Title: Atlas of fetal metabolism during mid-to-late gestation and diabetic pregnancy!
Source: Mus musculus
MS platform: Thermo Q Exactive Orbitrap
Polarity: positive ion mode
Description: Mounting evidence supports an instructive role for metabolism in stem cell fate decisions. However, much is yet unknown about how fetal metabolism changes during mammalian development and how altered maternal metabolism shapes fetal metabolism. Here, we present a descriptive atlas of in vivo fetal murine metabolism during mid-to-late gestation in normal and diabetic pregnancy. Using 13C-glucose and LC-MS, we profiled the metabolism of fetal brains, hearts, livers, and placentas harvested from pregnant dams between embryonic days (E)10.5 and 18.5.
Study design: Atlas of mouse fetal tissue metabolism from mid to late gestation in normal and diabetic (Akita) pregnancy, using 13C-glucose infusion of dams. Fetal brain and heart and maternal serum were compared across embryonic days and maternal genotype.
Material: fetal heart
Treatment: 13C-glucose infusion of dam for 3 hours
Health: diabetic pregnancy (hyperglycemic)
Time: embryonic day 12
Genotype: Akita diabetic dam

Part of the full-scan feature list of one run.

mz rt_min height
431.063 5.24 1.5e5
212.105 5.24 1.3e5
439.052 5.24 1.2e5
213.122 5.24 1.1e5
631.108 5.24 1.1e5
256.164 5.24 1.1e5
634.165 5.24 1.0e5
501.054 5.24 8.8e4
82.989 5.24 8.7e4
134.133 5.24 7.2e4
450.094 5.24 5.6e4
408.086 5.24 5.4e4
443.052 5.24 5.4e4
483.044 5.24 5.3e4
320.109 5.24 5.0e4
642.151 5.24 4.9e4
661.077 5.24 4.7e4
147.076 5.24 4.7e4
839.131 5.24 4.1e4
845.143 5.24 3.9e4
512.145 5.24 3.5e4
782.566 5.24 2.8e4
241.005 5.24 2.7e4
290.099 5.24 2.3e4
199.063 5.24 2.1e4
150.112 5.24 1.7e4
409.081 5.28 1.8e5
134.112 5.28 1.1e5
656.146 5.28 1.0e5
165.031 5.28 9.2e4
200.977 5.28 9.0e4
134.112 5.28 8.9e4
101.060 5.28 8.5e4
201.017 5.28 8.5e4
201.063 5.28 8.1e4
212.056 5.28 7.7e4
246.109 5.28 7.1e4
98.097 5.28 6.7e4
134.158 5.28 6.7e4
135.114 5.28 6.3e4
